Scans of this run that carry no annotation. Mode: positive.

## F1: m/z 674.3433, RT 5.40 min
m/z	rel_int
130.0488	26
136.0741	59
141.1005	46
147.0745	26
169.0949	100
187.1411	26
200.1018	28
215.1356	29
233.1273	30
245.1819	17
260.1578	17
261.1197	38
265.1143	17
271.1730	20
299.1694	15
314.1437	24
332.1558	50
344.1562	46
346.2278	14
362.1690	48
389.1780	17
415.1938	51
433.2023	76
475.2477	16
518.2917	22
528.2735	21
546.2865	32
606.3397	15

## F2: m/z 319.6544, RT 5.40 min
m/z	rel_int
77.0413	4
84.0874	2
97.0663	2
103.0503	2
105.0346	4
123.0432	100
124.0451	12
136.0759	4
137.0590	7
163.0751	3
165.0536	15
221.1257	7
222.1102	43
223.1129	7
224.1165	3
236.1254	6
237.1242	2
265.1490	5
293.1824	6
294.1924	3

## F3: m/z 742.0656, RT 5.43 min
m/z	rel_int
120.0780	9
129.1004	35
169.1311	10
173.0902	10
183.1474	24
185.0952	9
186.1222	11
197.1274	8
199.1065	13
203.0655	10
211.1428	12
230.1167	10
233.1486	9
237.1336	9
254.1543	12
300.1186	13
325.1810	8
343.1556	12
371.1522	9
425.2354	16
454.1887	11
472.2859	100
473.2874	36
484.2361	10
660.3149	9
704.3662	16
740.4426	13
742.0604	31

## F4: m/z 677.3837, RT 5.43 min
m/z	rel_int
120.0822	24
129.1020	28
130.0464	31
136.0745	100
141.1032	50
143.1158	26
147.0435	25
169.0954	65
171.1082	28
187.1405	57
215.1364	46
233.1277	37
245.1814	26
261.1237	44
264.1374	24
265.1189	25
332.1572	57
344.1616	44
362.1689	24
363.1723	26
415.1978	57
433.2079	33
457.2462	25
460.1734	23
500.2836	25
518.2999	50
546.2859	31
677.3770	50

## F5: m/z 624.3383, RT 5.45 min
m/z	rel_int
86.0967	3
120.0808	5
129.1016	4
136.0757	2
166.0853	10
183.1480	2
185.1636	5
187.1068	3
199.1068	2
207.1113	2
253.1181	8
254.1190	2
289.9449	2
326.1696	5
393.9706	4
413.9746	3
415.9714	3
455.9873	3
475.9945	4
477.9878	7
540.0035	19
541.0064	3
558.0137	7
570.3220	4
622.0272	100

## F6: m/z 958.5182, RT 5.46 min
m/z	rel_int
147.0433	52
147.1141	22
167.0353	18
186.0841	19
186.1245	20
204.0914	20
215.1028	21
216.0948	37
286.1388	33
293.0998	38
317.0632	62
369.1758	22
381.1393	51
399.1482	38
470.2251	52
472.2486	18
495.1855	32
612.2587	45
613.2747	24
688.3499	34
812.9485	22
813.4458	22
813.9496	23
814.4429	22
848.4584	26
949.5226	18
956.8503	21
958.5186	100

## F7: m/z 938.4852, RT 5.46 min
m/z	rel_int
120.0804	34
132.0760	26
147.0437	25
191.1172	30
219.1120	50
226.0808	14
233.1294	14
243.1086	61
261.1224	37
288.2032	14
293.1016	18
314.1415	22
317.0664	35
318.0705	16
333.1543	73
334.1613	25
350.1809	88
374.2028	27
444.1848	21
461.2110	100
462.2141	29
627.3840	16
707.8749	27
817.3898	22
834.4136	38
835.4202	23
929.4561	14
938.4838	85

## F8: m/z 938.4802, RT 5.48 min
m/z	rel_int
110.0686	22
111.0417	21
120.0814	44
132.0766	22
138.0528	19
147.0427	67
147.0738	26
151.0338	20
159.0876	23
165.0562	20
175.1122	19
181.1044	19
219.1101	31
233.1231	20
243.1060	32
261.1188	43
275.0877	20
293.0988	32
317.0642	100
318.0657	35
319.0676	35
333.1517	38
350.1772	32
461.2097	32
480.1114	21
559.2797	21
627.3624	25
938.4752	53

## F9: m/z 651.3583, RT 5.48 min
m/z	rel_int
86.0966	65
87.0549	38
120.0820	96
129.1000	87
136.0741	80
147.0435	69
183.1482	86
184.0686	33
189.1186	59
199.1057	47
201.1214	38
211.1420	42
227.0998	60
229.0917	38
269.1223	61
291.1286	33
432.1878	38
443.7212	37
444.2251	43
452.2305	100
452.7339	74
453.2406	34
500.7558	53
501.2601	46
534.2996	52
535.2869	38
562.2948	58
563.2918	36

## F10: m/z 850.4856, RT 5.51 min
m/z	rel_int
87.0572	4
110.0689	5
129.1001	7
143.0773	4
147.0430	5
159.0806	4
169.1260	4
174.0560	8
199.1053	4
200.1355	4
202.0887	4
263.1347	20
264.1373	6
288.0987	12
323.1196	4
363.7045	4
373.1820	4
702.3954	5
715.9141	5
716.8848	4
798.4296	5
838.5756	4
846.9489	6
847.4415	8
847.9526	4
848.0981	4
848.4454	6
850.4871	100

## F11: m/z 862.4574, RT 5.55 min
m/z	rel_int
101.0700	1
110.0695	3
129.1005	3
130.0495	1
136.0747	1
147.0433	3
158.0945	1
167.0378	1
185.0855	2
199.1750	1
201.1244	1
204.0862	2
230.0698	1
233.1445	1
243.1483	1
293.1047	1
309.1102	1
317.0688	2
341.1378	1
430.2833	1
528.2926	1
636.6703	1
651.8256	1
701.3539	1
751.3884	1
772.4702	1
859.6654	1
862.4548	100

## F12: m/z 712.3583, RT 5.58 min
m/z	rel_int
86.0960	4
110.0709	8
120.0819	6
129.1016	10
173.1274	14
183.1125	6
186.1234	4
187.1059	4
197.1270	4
201.1219	13
230.0762	4
244.1279	4
263.1387	100
264.1414	16
282.1802	6
300.1181	5
329.1458	4
355.1567	4
359.1173	5
363.7024	5
377.7017	7
425.2383	4
529.2666	4
543.3029	6
543.8100	4
589.3381	4
602.2404	4
617.3363	4

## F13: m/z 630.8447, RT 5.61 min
m/z	rel_int
86.0977	25
120.0799	69
121.0848	14
129.1015	46
166.0861	98
167.0878	18
173.1286	16
183.1485	18
185.1651	44
201.1227	56
207.1129	29
213.1582	19
226.1174	19
229.1181	14
235.1075	21
253.1173	100
254.1221	18
313.1494	18
326.1718	51
327.1744	19
334.1918	18
341.1459	14
358.1717	24
440.2125	18
448.2462	30
448.7483	17
570.3174	36
571.3201	16

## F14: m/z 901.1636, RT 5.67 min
m/z	rel_int
120.0774	9
129.1003	11
130.0840	9
185.1642	64
199.1070	21
200.1119	12
211.1385	9
213.1592	100
214.1647	18
227.0998	36
260.1971	10
271.2052	10
326.1698	17
326.2394	17
439.2510	9
764.9448	15
765.4451	11
792.4108	38
792.7482	38
793.0886	21
793.4175	18
830.1090	15
830.4389	23
830.7770	17
831.1142	11
886.4903	10
899.4666	10
901.1589	36

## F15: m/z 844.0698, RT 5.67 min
m/z	rel_int
120.0818	35
129.1019	27
183.1490	37
212.1016	24
221.0965	28
233.1271	85
261.1217	50
318.1458	63
419.1963	25
445.7547	27
447.1818	58
454.2563	52
454.7582	28
653.3596	45
653.8721	26
654.3732	37
711.3805	25
728.0370	24
761.4007	35
761.9036	37
789.3704	21
794.7106	30
795.3812	27
795.9231	21
829.3970	38
838.0600	25
838.3845	21
844.0679	100

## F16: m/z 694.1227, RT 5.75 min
m/z	rel_int
86.0975	10
101.0739	17
120.0784	16
129.1015	14
131.0934	11
136.0755	100
137.0791	29
147.0446	11
149.0754	10
183.1110	24
183.1490	26
184.1113	11
187.1403	12
191.0789	17
195.0767	11
199.1030	11
199.1812	11
201.1230	80
211.1407	26
219.1457	10
229.1169	16
244.0905	12
251.1022	14
263.1350	12
279.0951	11
618.7073	10
641.2086	12
692.4341	26

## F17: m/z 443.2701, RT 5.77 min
m/z	rel_int
85.0295	2
129.0549	3
398.3416	100
399.3445	27
400.3476	4

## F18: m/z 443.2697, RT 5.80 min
m/z	rel_int
85.0289	4
97.0304	3
129.0535	4
398.3411	100
399.3436	31
400.3492	5

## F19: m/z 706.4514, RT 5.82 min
m/z	rel_int
706.4518	100

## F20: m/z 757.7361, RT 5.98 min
m/z	rel_int
86.0980	15
110.0706	66
111.0790	13
112.0834	13
136.0748	18
195.0857	12
201.1210	15
213.0897	15
227.1074	13
286.1393	18
310.1121	20
423.1929	18
433.2125	19
540.2783	13
577.9696	23
578.3037	14
624.6580	13
648.3279	42
648.6669	36
649.0023	23
654.8549	12
677.0178	13
682.0129	15
682.3421	14
720.0424	15
751.4076	12
752.0718	15
757.7392	100

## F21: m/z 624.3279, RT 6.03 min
m/z	rel_int
120.0809	5
129.1024	5
173.1281	9
201.1228	4
217.1326	5
218.1481	4
219.1503	3
245.1287	7
247.1430	2
344.1970	6
353.9550	2
393.9706	3
413.9756	3
415.9721	3
455.9857	4
475.9935	4
477.9884	6
491.2639	2
540.0061	13
541.0081	2
558.0154	5
622.0291	100

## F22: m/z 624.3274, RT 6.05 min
m/z	rel_int
129.1017	4
173.1284	5
217.1321	3
245.1279	4
331.9520	2
344.1961	3
393.9710	4
413.9753	3
415.9724	2
455.9847	4
475.9909	4
477.9879	7
540.0051	14
541.0071	2
558.0144	5
622.0284	100

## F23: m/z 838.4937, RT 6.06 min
m/z	rel_int
86.0947	12
102.0531	15
120.0769	14
121.0828	9
129.1016	12
136.0771	15
143.1158	10
154.0693	8
157.1325	9
159.1126	8
185.0962	9
197.1301	11
201.0790	15
201.1232	9
203.0938	10
226.1547	12
299.1371	8
300.1528	10
312.1228	9
354.1643	19
457.2693	8
484.2074	11
677.0726	8
726.0381	8
754.4387	10
778.4540	9
790.1196	12
838.4947	100

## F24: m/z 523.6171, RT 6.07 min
m/z	rel_int
84.0837	14
120.0806	43
121.0842	19
129.1014	100
181.0612	11
199.0707	14
201.1225	14
217.0799	20
217.1347	74
218.1459	30
219.1482	38
233.1644	16
235.1116	14
240.1292	11
242.1835	12
244.1303	20
245.1295	61
247.1454	27
263.1043	11
344.1949	33
363.2119	13
463.2690	15
470.1863	12
478.3032	11
488.1971	33
489.2019	15
491.2596	14
492.2726	11

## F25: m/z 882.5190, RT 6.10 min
m/z	rel_int
101.1066	2
116.0707	2
121.0857	2
129.1016	4
136.0761	2
145.0598	2
190.0965	2
197.1325	2
213.1684	2
230.1118	2
233.1372	2
233.1621	2
245.1215	2
245.1541	2
266.1517	2
288.1371	2
296.1369	2
297.1917	2
341.1492	2
454.2679	2
577.3882	2
635.7934	2
696.1514	2
777.8715	2
841.1406	2
844.4689	2
856.8292	2
882.5182	100

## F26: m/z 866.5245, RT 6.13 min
m/z	rel_int
84.0480	1
129.1012	1
136.0747	1
142.0766	1
166.0872	1
185.1298	1
204.0854	1
213.1595	1
215.1102	1
217.1332	2
229.1193	1
245.1261	2
247.1228	1
252.1277	1
299.1642	1
344.1917	1
365.2184	1
448.2267	1
462.1789	1
509.2706	2
533.2422	1
538.2059	1
687.3341	1
697.5262	1
794.7424	1
864.5255	1
864.8760	1
866.5242	100

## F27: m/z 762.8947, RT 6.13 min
m/z	rel_int
86.0962	16
130.0849	15
147.1143	20
157.1327	100
158.1358	16
185.1280	61
186.1286	15
199.1067	14
217.1328	35
219.1474	13
227.0657	21
243.1329	16
245.1288	43
246.1321	19
246.1810	22
314.1682	20
342.0928	34
344.1953	49
345.1977	23
393.2478	32
439.1442	15
491.2642	19
492.3169	20
545.2247	15
588.3197	14
590.3292	15
736.4342	43
737.4351	20

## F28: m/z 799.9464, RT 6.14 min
m/z	rel_int
102.0605	17
129.1012	39
130.0892	17
133.0602	19
136.0728	22
167.0776	18
177.0564	23
185.1295	17
185.1635	52
189.1171	28
199.1070	38
201.1196	33
211.1096	17
211.1446	26
212.1106	18
213.1580	100
214.1792	20
227.1019	95
282.1653	19
317.0575	34
324.2176	17
326.1701	40
326.2480	18
340.1863	20
718.3809	21
718.8869	19
746.4142	17
746.6672	19

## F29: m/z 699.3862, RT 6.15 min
m/z	rel_int
86.0978	48
102.0524	31
110.0720	26
120.0808	48
129.1021	100
130.1056	21
136.0775	22
173.1282	45
183.1159	26
185.1636	73
201.1246	26
202.0781	22
213.1614	42
217.1344	50
218.1493	53
219.1454	23
229.1372	23
230.0765	27
242.1810	22
245.1252	43
344.1970	28
347.0892	22
355.1965	20
357.2071	20
365.1018	27
411.2501	32
411.7502	30
491.2562	24

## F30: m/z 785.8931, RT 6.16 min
m/z	rel_int
120.0804	14
129.1015	6
166.0861	14
173.1284	60
201.1229	32
217.1330	66
218.1363	10
219.1485	13
230.0779	11
245.1281	100
246.1305	14
247.1428	10
265.1542	31
316.2013	9
344.1954	39
345.1980	7
359.1187	9
430.1936	7
504.2792	8
509.2738	45
509.7427	7
510.2763	13
523.7415	8
559.2333	7
580.2844	18
580.7865	10
653.8177	8
749.3103	8

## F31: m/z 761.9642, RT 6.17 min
m/z	rel_int
86.0972	36
129.1013	20
132.1014	12
133.0604	20
155.0809	59
173.1282	40
185.1283	13
217.0810	17
234.1092	20
240.1699	46
241.1792	13
245.1852	69
246.1882	13
268.1639	100
269.1669	16
353.2535	32
381.2479	40
412.2933	29
469.2025	21
487.2123	16
512.3428	69
513.3455	26
572.3043	13
583.3344	29
583.8287	21
626.3714	12
639.8714	22
640.3724	15

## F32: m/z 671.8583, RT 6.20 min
m/z	rel_int
84.0820	31
86.0958	22
120.0788	84
129.1019	97
136.0756	100
137.0762	16
201.1230	27
217.1324	87
218.1488	65
219.1492	35
226.1169	21
233.1642	23
235.1070	26
237.1326	39
244.1275	19
245.1274	72
246.1309	17
247.1435	25
254.1606	18
331.2303	16
344.1931	60
345.2002	16
394.2138	16
411.2492	31
463.2649	17
491.2662	30
492.2652	16
577.3672	24

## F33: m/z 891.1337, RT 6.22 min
m/z	rel_int
84.0823	11
120.0802	40
129.1015	90
130.1059	12
136.0751	46
139.0833	10
188.0637	11
201.1238	23
217.1330	20
218.1494	72
233.1615	13
242.1865	11
244.1278	12
245.1279	26
331.2343	15
344.1942	35
463.2750	13
491.2680	13
604.3463	14
650.3191	11
795.3746	24
795.8729	14
796.3661	20
821.4842	23
822.4841	10
869.4082	14
885.4675	12
891.1287	100

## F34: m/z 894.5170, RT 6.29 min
m/z	rel_int
84.0838	3
120.0845	2
129.1030	4
150.0531	2
185.1276	2
199.1415	2
217.1338	2
230.1255	2
242.1840	3
245.1307	3
271.2416	2
316.1097	2
331.2383	2
401.9606	2
458.2164	2
463.2636	2
490.1789	3
571.2886	2
619.3510	3
719.3857	2
728.3970	2
801.4381	2
806.8962	2
821.4950	2
861.6198	2
891.1327	2
891.4667	2
894.5174	100

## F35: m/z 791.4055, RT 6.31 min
m/z	rel_int
120.0809	40
136.0750	54
166.0859	58
167.0876	31
172.1445	21
197.1249	23
199.1037	19
217.1322	100
233.1646	19
235.1094	24
240.1340	19
245.1274	84
246.1294	24
263.1030	20
265.1547	85
266.1585	18
344.1922	31
443.7339	18
504.2776	24
509.2753	61
510.2769	24
589.2761	19
612.3175	18
622.3655	22
764.4179	25

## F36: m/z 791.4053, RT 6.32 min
m/z	rel_int
120.0809	52
129.1032	23
136.0750	30
166.0855	46
167.0886	12
197.1638	10
217.1335	57
218.1358	12
226.1175	12
233.1645	10
244.1281	11
245.1283	100
246.1334	17
247.1416	15
263.1043	11
265.1543	34
266.1553	14
336.1196	10
344.1967	30
391.1934	9
505.2852	11
509.2744	40
744.3773	11
764.4162	10
764.9117	11

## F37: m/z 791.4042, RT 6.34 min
m/z	rel_int
84.0830	17
86.0992	22
120.0790	61
129.1017	28
136.0749	50
166.0865	50
167.0912	13
169.1004	13
203.0734	12
217.1329	81
219.1460	18
244.1320	18
245.1284	100
246.1271	17
247.1400	14
263.1035	17
265.1548	31
308.1242	20
344.1963	31
360.1526	12
492.2765	13
504.2779	18
509.2720	34
575.3019	13
787.3678	12

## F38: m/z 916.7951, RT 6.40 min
m/z	rel_int
86.0965	27
129.1000	40
147.1133	26
200.1333	32
228.1310	50
260.1926	34
261.0859	27
341.2108	33
487.3206	55
530.2303	36
539.2352	53
539.7336	26
560.3159	26
574.7607	27
575.2596	27
631.7778	35
632.2778	34
673.3835	64
674.3857	40
697.2968	30
697.8044	28
761.8165	36
772.4596	100
773.4571	42
818.3603	66
874.8997	40
900.5172	74
901.5135	30

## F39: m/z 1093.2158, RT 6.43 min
m/z	rel_int
147.1109	21
186.0867	22
215.1367	21
226.0803	25
228.1310	28
244.0946	34
297.1178	45
315.1306	96
373.2804	19
375.1313	30
487.3250	38
529.2607	22
616.3641	31
673.3894	100
674.3895	42
772.4528	45
773.4534	28
887.8871	20
895.8983	22
900.5158	69
901.5189	33
961.4210	22
999.5831	68
1000.5800	68
1025.9374	20
1026.9492	21
1082.9827	31
1093.2242	23

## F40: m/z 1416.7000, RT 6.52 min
m/z	rel_int
211.1394	13
244.0903	14
328.1903	13
440.2175	15
504.2407	16
550.2425	14
568.2696	17
570.2847	16
609.2891	16
635.3236	13
665.2916	14
734.4115	24
766.3304	22
782.3687	57
783.3604	19
878.4040	16
878.4415	21
895.4566	37
1042.5138	26
1043.5311	18
1059.5691	15
1060.5710	17
1170.5818	13
1171.5758	13
1172.5800	13
1300.6422	21
1409.3824	13
1416.7040	100

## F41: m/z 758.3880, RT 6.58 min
m/z	rel_int
118.0862	14
120.0798	100
165.1013	24
183.1117	30
197.0913	11
214.1178	39
215.1185	11
229.1184	47
230.1181	14
233.1632	17
244.0928	19
247.1274	17
258.1078	29
259.1095	11
276.1352	23
326.1705	48
343.1608	15
357.1743	24
358.1376	13
389.2159	14
397.2444	10
405.1763	17
425.2400	20
440.2142	16
457.2027	31
458.2083	11
522.2499	14
538.3214	17

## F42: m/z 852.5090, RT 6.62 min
m/z	rel_int
102.0544	6
112.0564	6
131.0775	6
136.0740	6
147.0441	6
155.0778	7
156.1219	4
183.1122	4
183.1606	6
217.0832	5
217.1301	6
244.1193	5
245.1643	5
329.1841	4
351.2134	5
370.2541	4
415.1680	5
428.2414	4
487.2008	4
514.3603	6
586.2797	4
620.8065	6
693.7711	5
693.8916	5
736.8300	4
849.6492	6
850.4875	4
852.5071	100

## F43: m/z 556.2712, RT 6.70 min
m/z	rel_int
86.0949	38
102.0557	23
120.0790	37
121.0831	23
129.1009	19
130.0551	16
165.1049	14
185.1624	100
212.1787	14
213.0903	20
227.0938	17
244.0919	25
276.1333	16
325.1348	24
358.1387	15
361.1258	22
374.6727	18
375.1747	18
389.1464	16
410.1564	19
410.6571	43
411.2041	14
431.2113	19
460.1831	18
467.2009	15
524.7418	15
526.7382	16
549.7595	16

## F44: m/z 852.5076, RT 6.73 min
m/z	rel_int
114.0585	4
116.0719	4
120.0824	5
129.1030	5
133.0999	4
147.0766	5
184.1199	3
184.1489	3
185.1246	5
216.1454	3
244.0911	3
247.1313	5
259.1112	4
326.1706	5
329.1987	4
339.1834	3
370.2312	4
481.2002	4
483.2480	3
522.2496	4
523.2551	6
533.3137	3
644.0010	3
662.2690	3
697.4579	3
849.8993	4
850.4839	7
852.5089	100

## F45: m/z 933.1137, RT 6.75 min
m/z	rel_int
86.0972	20
101.0725	27
155.1199	24
185.1243	24
227.1758	29
228.1298	29
242.1172	25
260.1940	24
261.0891	26
288.1233	25
299.1493	20
317.0657	100
318.0684	25
319.0733	21
325.1526	29
373.2763	20
375.1384	19
454.2642	18
474.3212	19
479.1120	49
603.2424	24
660.3897	29
661.4009	22
736.2691	26
759.4622	22
771.2141	21
887.5129	55
888.5179	29

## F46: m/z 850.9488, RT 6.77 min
m/z	rel_int
86.0928	42
103.0582	44
116.0713	52
120.0794	100
121.0827	35
185.1295	75
195.0770	47
212.1047	46
226.0801	38
229.1186	91
241.0803	64
244.0882	49
258.1050	76
276.1332	56
277.1342	50
284.1982	40
326.1715	70
357.1773	35
358.1745	51
375.1915	84
405.1754	50
429.2058	36
439.2299	39
528.2544	38
538.3135	58
625.2914	45
641.3201	65
642.3320	36

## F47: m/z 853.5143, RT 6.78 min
m/z	rel_int
84.0826	7
116.0770	15
118.0858	6
120.0869	10
129.0999	9
136.0790	20
147.0649	7
183.1085	8
217.1388	10
229.1124	11
236.1333	6
237.1212	12
238.1326	6
285.1307	7
389.2188	9
426.6779	6
457.2127	6
487.2115	7
500.2490	7
540.0014	7
616.3703	6
704.3850	7
732.9057	6
742.4697	6
796.3402	6
819.4488	6
851.5038	7
853.5100	100

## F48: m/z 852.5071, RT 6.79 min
m/z	rel_int
66.0991	4
86.0934	3
98.0254	3
115.0885	3
116.0790	5
129.1062	8
136.0755	3
142.1159	3
175.0977	3
177.1013	5
183.1533	3
187.1424	5
229.1190	4
238.1142	3
256.2135	4
267.1846	4
270.1275	4
313.2138	4
326.1720	4
357.1646	4
467.2321	3
478.8519	4
618.3217	4
650.3441	4
685.6093	4
793.3012	4
850.4990	5
852.5077	100

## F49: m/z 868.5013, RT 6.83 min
m/z	rel_int
84.0808	12
86.0964	9
120.0811	12
129.1055	9
165.1325	12
166.0844	8
203.0761	13
230.0770	9
244.0889	12
251.1182	12
331.9206	8
341.1487	9
435.2303	11
480.1885	9
508.3351	8
540.0198	9
627.3479	8
655.8318	8
667.7755	8
687.3961	8
689.5247	10
730.8884	8
811.1541	9
829.7260	12
840.6091	12
856.0950	9
866.8212	9
868.4968	100

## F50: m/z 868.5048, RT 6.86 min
m/z	rel_int
116.0714	13
127.0410	14
136.0824	12
138.0549	10
145.0535	13
155.0876	10
159.1134	12
177.1030	15
201.1266	12
298.1964	12
315.1662	13
368.2213	12
369.1910	12
386.2079	10
441.1475	12
467.0730	11
493.7373	10
538.4130	11
541.2726	11
633.3532	13
642.7703	11
735.9069	11
758.9436	11
759.5956	11
864.9956	11
866.4523	14
866.5154	11
868.5031	100

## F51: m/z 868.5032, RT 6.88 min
m/z	rel_int
119.0490	16
120.0900	12
120.9942	12
121.0927	13
170.0254	12
172.1346	12
174.0232	19
203.0574	16
227.1706	11
249.1460	21
322.6618	12
463.7614	13
482.2253	14
530.7174	11
540.0013	13
619.2267	11
642.9770	11
680.3038	13
710.3744	14
758.7682	13
771.1471	13
782.4132	12
783.1642	13
818.7941	12
822.6390	14
830.5851	13
855.5480	13
868.5026	100

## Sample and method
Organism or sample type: Solanum tuberosum
Mass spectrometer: maXis Impact
Method: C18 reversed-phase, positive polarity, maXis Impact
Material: potato tuber
Treatment: Baked
Flesh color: Purple
Strain: Purple Majesty
Title: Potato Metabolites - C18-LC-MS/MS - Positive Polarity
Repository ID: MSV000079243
